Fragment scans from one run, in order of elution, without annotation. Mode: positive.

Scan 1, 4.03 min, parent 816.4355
m/z=200.128 | rel=10 / m/z=230.114 | rel=62 / m/z=293.150 | rel=59 / m/z=321.145 | rel=100 / m/z=329.180 | rel=11 / m/z=339.156 | rel=15 / m/z=357.167 | rel=10 / m/z=434.229 | rel=94 / m/z=452.240 | rel=9 / m/z=533.297 | rel=73

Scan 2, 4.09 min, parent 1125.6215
m/z=217.118 | rel=22 / m/z=229.154 | rel=66 / m/z=296.160 | rel=9 / m/z=314.171 | rel=100 / m/z=344.182 | rel=11 / m/z=419.229 | rel=7 / m/z=427.256 | rel=15 / m/z=491.250 | rel=39 / m/z=617.330 | rel=17 / m/z=635.339 | rel=19

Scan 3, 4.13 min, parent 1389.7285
m/z=167.082 | rel=8 / m/z=184.108 | rel=11 / m/z=195.077 | rel=6 / m/z=212.104 | rel=65 / m/z=229.155 | rel=94 / m/z=343.198 | rel=6 / m/z=440.252 | rel=100 / m/z=527.246 | rel=18 / m/z=738.365 | rel=6 / m/z=755.393 | rel=68

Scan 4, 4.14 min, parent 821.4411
m/z=226.119 | rel=15 / m/z=278.151 | rel=35 / m/z=296.161 | rel=11 / m/z=323.172 | rel=11 / m/z=391.235 | rel=13 / m/z=430.231 | rel=13 / m/z=500.272 | rel=30 / m/z=527.282 | rel=100 / m/z=599.319 | rel=23 / m/z=698.387 | rel=15

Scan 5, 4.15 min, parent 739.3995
m/z=147.079 | rel=12 / m/z=159.116 | rel=9 / m/z=169.137 | rel=12 / m/z=183.153 | rel=16 / m/z=211.148 | rel=9 / m/z=212.107 | rel=21 / m/z=244.134 | rel=100 / m/z=300.198 | rel=27 / m/z=440.260 | rel=23 / m/z=511.298 | rel=21

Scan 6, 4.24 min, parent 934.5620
m/z=183.150 | rel=27 / m/z=211.145 | rel=31 / m/z=229.155 | rel=36 / m/z=326.208 | rel=78 / m/z=439.293 | rel=100

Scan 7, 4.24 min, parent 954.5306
m/z=169.134 | rel=35 / m/z=197.129 | rel=32 / m/z=263.139 | rel=47 / m/z=360.191 | rel=76 / m/z=459.259 | rel=100

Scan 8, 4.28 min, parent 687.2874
m/z=120.081 | rel=12 / m/z=136.076 | rel=4 / m/z=162.091 | rel=12 / m/z=229.155 | rel=4 / m/z=245.113 | rel=100 / m/z=283.144 | rel=4 / m/z=325.155 | rel=13 / m/z=353.149 | rel=5 / m/z=379.165 | rel=4 / m/z=489.233 | rel=18

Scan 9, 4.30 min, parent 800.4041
m/z=167.082 | rel=7 / m/z=184.108 | rel=10 / m/z=195.076 | rel=8 / m/z=212.103 | rel=52 / m/z=229.155 | rel=100 / m/z=279.134 | rel=22 / m/z=307.129 | rel=12 / m/z=309.148 | rel=5 / m/z=423.225 | rel=5 / m/z=440.250 | rel=84

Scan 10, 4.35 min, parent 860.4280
m/z=527.301 | rel=4 / m/z=599.287 | rel=2 / m/z=603.334 | rel=24 / m/z=649.340 | rel=4 / m/z=745.408 | rel=6 / m/z=746.392 | rel=22 / m/z=771.425 | rel=36 / m/z=816.447 | rel=2 / m/z=843.410 | rel=34 / m/z=860.436 | rel=100

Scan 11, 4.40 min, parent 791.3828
m/z=185.128 | rel=8 / m/z=195.113 | rel=5 / m/z=213.123 | rel=12 / m/z=217.134 | rel=17 / m/z=239.139 | rel=8 / m/z=245.113 | rel=100 / m/z=249.124 | rel=6 / m/z=278.150 | rel=6 / m/z=470.260 | rel=5 / m/z=489.234 | rel=33

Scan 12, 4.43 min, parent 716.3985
m/z=136.078 | rel=19 / m/z=169.137 | rel=23 / m/z=183.153 | rel=25 / m/z=197.132 | rel=21 / m/z=226.123 | rel=74 / m/z=242.155 | rel=16 / m/z=340.193 | rel=20 / m/z=357.220 | rel=100 / m/z=389.191 | rel=18 / m/z=415.228 | rel=20

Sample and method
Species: Escherichia coli
Instrument: Orbitrap ID-X
Run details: extract: XAD resin; medium: M20; method: Orbitrap ID-X LC-MS/MS
Title: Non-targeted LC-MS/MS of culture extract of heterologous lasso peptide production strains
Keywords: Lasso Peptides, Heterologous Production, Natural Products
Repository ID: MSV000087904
